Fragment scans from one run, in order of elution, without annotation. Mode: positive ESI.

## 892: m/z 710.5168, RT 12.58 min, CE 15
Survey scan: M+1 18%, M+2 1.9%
M/Z;RelativeIntensity
327.0763;13
328.0793;12
383.1433;8
384.1440;10
439.1984;16
440.2030;19
495.2640;40
496.2691;100
497.2655;10
497.2773;14
551.3281;15
552.3159;14
552.3293;62
553.3353;21
607.3879;9
608.3916;50
608.4083;10
609.3917;10
663.4565;10
664.4578;96
665.4630;33
666.4665;9

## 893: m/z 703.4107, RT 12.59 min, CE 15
M/Z;RelativeIntensity
191.0889;26
200.8636;22
240.0061;20
355.8856;20
383.1390;30
383.8912;22
394.4690;53
407.2798;36
434.6610;24
439.2015;22
495.2664;100
496.2723;30
497.2694;32
532.5005;21
551.3245;64
570.3704;26
634.4877;33
664.4572;26
669.0922;37
699.1355;26
703.4024;91
703.4156;72

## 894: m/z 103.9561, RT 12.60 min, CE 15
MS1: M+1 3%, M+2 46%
M/Z;RelativeIntensity
57.1930;100
61.2339;96
78.3581;56

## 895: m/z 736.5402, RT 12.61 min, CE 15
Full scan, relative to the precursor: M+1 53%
M/Z;RelativeIntensity
74.0965;54
97.0668;52
130.9456;50
215.1625;52
276.8413;61
282.1165;46
384.7848;56
385.2100;46
415.7158;59
454.3126;43
515.6611;41
540.3163;44
606.9405;68
631.9324;41
673.5010;99
681.7797;53
691.4932;61
691.5110;100
692.5215;53
697.3137;43
728.2207;46
736.5341;80

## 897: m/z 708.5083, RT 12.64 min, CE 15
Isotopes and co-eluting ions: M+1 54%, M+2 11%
M/Z;RelativeIntensity
327.0778;8
383.1382;15
384.1449;7
439.2036;50
440.2059;13
495.2650;100
496.2692;38
497.2671;5
551.3264;62
552.3257;17
552.3408;10
596.1857;5
607.3895;61
608.3909;34
609.3967;8
641.5068;6
663.4525;60
664.4402;8
664.4561;29
665.4569;7
665.4676;6
708.5139;9

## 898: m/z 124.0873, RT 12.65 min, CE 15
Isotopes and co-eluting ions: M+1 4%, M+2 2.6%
M/Z;RelativeIntensity
83.1187;17
112.0774;14
121.9445;17
122.0821;18
124.0883;100

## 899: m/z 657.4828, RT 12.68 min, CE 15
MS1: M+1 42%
M/Z;RelativeIntensity
122.9288;34
281.2413;21
283.2655;37
288.3365;21
289.1981;17
318.2044;19
333.1673;17
352.2543;21
363.2040;24
376.9525;16
384.8759;17
385.0261;23
385.2586;20
419.2803;32
485.9413;56
499.2412;74
500.2385;16
509.4555;28
555.3034;17
579.8359;27
590.1700;22
657.4830;100

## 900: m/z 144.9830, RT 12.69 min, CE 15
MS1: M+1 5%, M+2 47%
M/Z;RelativeIntensity
84.0825;53
103.9208;15
103.9557;87
104.9583;18
105.0385;16
105.9554;100
106.1032;23
117.0433;16
118.0653;16
123.9656;19
130.0654;23
132.0686;20
132.0793;15
141.0565;20

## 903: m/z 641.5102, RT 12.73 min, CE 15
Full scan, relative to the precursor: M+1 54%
M/Z;RelativeIntensity
121.1046;3
122.0821;3
151.1120;3
210.0250;3
235.0348;3
283.2636;3
353.8157;4
369.0544;3
369.9662;2
385.2812;4
439.3817;3
453.7938;3
498.5769;3
503.2982;3
520.7953;4
561.4096;3
567.2949;3
570.7380;4
579.4992;2
582.9453;2
602.8104;3
641.5081;100

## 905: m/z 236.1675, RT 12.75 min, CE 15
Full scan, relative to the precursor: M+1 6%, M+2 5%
M/Z;RelativeIntensity
59.0301;47
105.0701;45
115.0941;67
119.0885;53
139.8148;86
140.0506;55
149.1311;69
153.9567;51
156.0564;67
167.0196;90
167.1339;35
169.0253;37
170.0734;41
178.0744;47
192.0900;51
195.1087;100
198.0476;37
200.1085;43
219.1072;41
219.1325;61
221.1110;55
222.1022;96

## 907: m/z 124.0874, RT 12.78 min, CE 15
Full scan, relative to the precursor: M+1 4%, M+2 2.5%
M/Z;RelativeIntensity
77.9015;58
109.0752;89
110.8986;100
124.0853;94
124.0896;28

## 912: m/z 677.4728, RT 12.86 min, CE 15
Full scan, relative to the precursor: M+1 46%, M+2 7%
M/Z;RelativeIntensity
122.9245;10
205.0500;14
303.3110;10
304.1637;13
355.1398;11
389.1413;9
403.2403;13
436.9540;12
439.2121;9
496.2728;10
514.8119;10
536.8465;11
541.2175;11
551.3300;16
560.6155;13
567.3203;10
574.4020;10
627.5376;9
630.7819;9
660.5921;15
670.1871;10
677.4766;100

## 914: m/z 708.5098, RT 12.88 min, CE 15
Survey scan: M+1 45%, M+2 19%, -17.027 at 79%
M/Z;RelativeIntensity
225.1102;10
310.2872;7
354.7708;8
439.2011;49
440.2009;13
465.3468;8
495.2652;100
496.2678;23
510.7151;8
551.3198;20
551.3301;39
552.3228;19
552.3361;19
607.3853;44
607.4018;13
608.3876;27
663.4486;27
663.4614;21
664.4540;18
675.3342;12
690.4432;9
708.5176;14

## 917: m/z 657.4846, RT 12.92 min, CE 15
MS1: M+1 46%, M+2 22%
M/Z;RelativeIntensity
107.0855;15
141.9632;14
205.1074;8
289.3617;17
326.1336;10
368.9915;12
377.3464;9
388.1429;9
411.3070;10
477.1746;14
478.7614;8
490.4591;9
508.2743;10
577.4438;12
582.7183;11
589.0949;11
601.7424;8
608.2145;8
622.0364;8
635.8622;12
641.5344;9
657.4777;100

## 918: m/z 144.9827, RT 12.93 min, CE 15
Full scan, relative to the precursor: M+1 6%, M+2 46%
M/Z;RelativeIntensity
69.0646;21
103.9565;100
104.0432;24
105.0455;17
105.9572;26
106.9571;9
129.0622;10

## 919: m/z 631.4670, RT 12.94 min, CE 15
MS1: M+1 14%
M/Z;RelativeIntensity
53.0610;50
111.1161;43
122.9259;43
209.0757;50
251.1685;64
264.1253;55
274.8446;41
296.2651;47
321.2419;38
375.7050;38
385.0218;59
407.3319;45
415.2344;38
441.1922;50
443.3282;50
461.4855;47
463.3239;47
466.1479;59
470.2699;100
536.8817;41
563.5317;47
624.9766;83

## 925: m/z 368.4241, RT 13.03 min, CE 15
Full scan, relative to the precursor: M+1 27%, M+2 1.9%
M/Z;RelativeIntensity
68.0530;3
79.0536;5
128.0628;5
146.0695;2
146.9991;4
150.1022;4
166.0780;5
180.9570;2
211.0956;3
212.1181;6
256.1855;6
266.9995;5
269.1743;2
285.1253;6
286.1192;3
296.9164;4
300.1246;3
331.0966;3
335.7850;6
347.7061;6
352.2340;3
368.4252;100

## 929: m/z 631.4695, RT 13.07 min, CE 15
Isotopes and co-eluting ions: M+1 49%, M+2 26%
M/Z;RelativeIntensity
115.0577;41
122.1049;73
157.1240;40
227.2000;52
244.9299;41
283.2508;44
283.2674;46
342.7176;56
361.0331;52
368.3915;48
432.3689;56
443.3410;51
470.0880;48
473.4536;43
484.4063;68
492.7197;41
523.6423;100
535.1823;52
550.7724;51
560.4910;40
575.2928;60
593.3612;49

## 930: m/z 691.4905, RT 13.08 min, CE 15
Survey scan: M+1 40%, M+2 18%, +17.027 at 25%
M/Z;RelativeIntensity
119.9224;6
124.9242;6
158.9002;11
187.1996;9
203.8543;8
284.0441;9
309.2798;11
311.2949;7
360.1328;7
369.0585;8
389.1377;6
451.2821;6
461.3158;10
505.6605;7
518.3875;9
525.2535;13
582.2541;9
663.8046;6
673.4969;8
674.5033;14
674.8632;13
691.4962;100

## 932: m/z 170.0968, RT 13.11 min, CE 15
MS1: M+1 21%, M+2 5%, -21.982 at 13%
M/Z;RelativeIntensity
93.0514;3
93.0551;7
93.0604;15
115.9986;6
131.0854;13
132.0685;6
140.1015;10
154.0631;15
154.0706;11
159.0722;9
170.0944;100

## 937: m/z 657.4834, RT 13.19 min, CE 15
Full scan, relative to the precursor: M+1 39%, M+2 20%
M/Z;RelativeIntensity
100.9129;3
122.9239;6
232.2588;3
259.1902;5
264.2747;6
311.0293;3
361.3223;3
371.0493;4
372.4610;3
425.7129;5
439.1186;4
444.1847;3
457.5164;4
478.2074;4
491.9972;7
492.6771;5
500.2505;5
598.3126;7
599.6079;4
611.5474;4
635.3195;3
657.4804;100

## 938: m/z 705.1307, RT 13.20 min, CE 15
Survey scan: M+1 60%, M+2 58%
M/Z;RelativeIntensity
122.9267;1
274.8740;1
283.2615;1
292.0517;2
309.2722;1
334.2496;1
343.0111;1
397.1631;1
408.8409;1
426.1949;1
439.1992;2
463.9070;1
495.2656;2
573.0882;1
593.5220;1
607.3882;1
623.1827;1
636.2751;1
649.8668;1
654.9577;1
663.4514;2
705.1287;100

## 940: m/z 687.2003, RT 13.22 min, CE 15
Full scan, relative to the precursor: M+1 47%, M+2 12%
M/Z;RelativeIntensity
73.0469;20
147.0657;29
207.0324;27
209.0318;19
221.0837;38
222.0852;21
223.0816;18
266.9984;25
281.0527;22
283.0501;18
341.0178;68
342.0181;44
343.0164;100
344.0147;40
355.0684;31
356.0700;20
357.0680;25
402.9808;23
429.0876;42
431.0854;88
432.0879;26
687.2018;33

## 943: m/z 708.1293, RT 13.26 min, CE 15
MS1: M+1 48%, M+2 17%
M/Z;RelativeIntensity
101.9185;64
122.9249;51
219.1742;75
367.1086;47
421.2008;43
423.3133;59
463.2997;57
495.2597;97
496.2609;54
551.3196;83
585.3539;42
591.1398;67
608.3939;85
641.5057;80
641.5339;45
642.4012;52
643.5215;71
663.3303;43
663.4615;49
706.1304;45
706.5231;100
708.1292;91

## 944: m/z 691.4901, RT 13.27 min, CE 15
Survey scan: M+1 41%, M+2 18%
M/Z;RelativeIntensity
166.9518;6
262.8621;5
284.8254;5
304.0387;5
340.7357;7
354.8886;5
357.2946;7
403.1097;7
425.2982;5
447.3083;5
451.3665;5
476.3497;7
512.2026;6
521.2838;10
556.7763;6
565.3337;5
576.4933;5
590.4764;8
636.0692;8
650.6915;6
673.4956;8
691.4901;100

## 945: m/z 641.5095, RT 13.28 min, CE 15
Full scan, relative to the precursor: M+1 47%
M/Z;RelativeIntensity
83.0840;4
86.0590;6
111.1184;5
129.0707;4
161.1325;7
203.0886;4
215.1284;7
227.2006;4
233.8111;3
301.0999;4
356.3138;3
359.1752;3
372.0092;3
386.0356;3
426.3347;4
485.0078;3
547.2993;3
547.3515;4
561.3682;3
597.5251;3
603.0352;3
641.5075;100

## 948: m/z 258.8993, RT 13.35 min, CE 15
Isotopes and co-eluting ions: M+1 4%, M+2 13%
M/Z;RelativeIntensity
74.0963;29
93.0701;93
110.0613;48
130.0670;100
133.0756;48
146.0610;43
148.0872;45
151.0990;64
154.0756;60
156.0701;36
173.1067;55
174.1002;50
177.1163;40
197.1675;52
201.0809;93
201.1409;55
204.9136;38
212.9240;33
215.0915;62
218.1102;29
219.1075;34
243.1281;52

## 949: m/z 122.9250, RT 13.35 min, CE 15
M/Z;RelativeIntensity
73.8912;47
107.0611;91
108.0097;100

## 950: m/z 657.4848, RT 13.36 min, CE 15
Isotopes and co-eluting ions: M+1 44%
M/Z;RelativeIntensity
70.0005;19
96.9230;21
125.0485;27
184.8883;19
200.0945;19
232.9197;35
258.8987;62
274.8424;39
309.0436;32
317.7564;21
352.9944;18
362.1596;23
369.2614;22
387.0239;21
411.3135;32
461.2581;23
497.4571;23
502.2545;54
523.4689;25
537.8300;27
576.7539;33
657.4892;100

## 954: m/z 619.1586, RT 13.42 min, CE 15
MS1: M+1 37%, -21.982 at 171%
M/Z;RelativeIntensity
181.1581;2
193.1611;2
337.2732;2
339.2881;2
349.0379;2
433.6638;3
434.1181;2
443.2496;2
455.1387;5
459.2473;2
466.2833;2
471.3340;2
525.1708;3
525.2834;2
540.0928;2
549.2330;3
550.8951;3
553.2512;3
555.1809;2
572.6545;2
617.5168;2
619.1585;100

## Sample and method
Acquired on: Waters SYNAPT G2-S
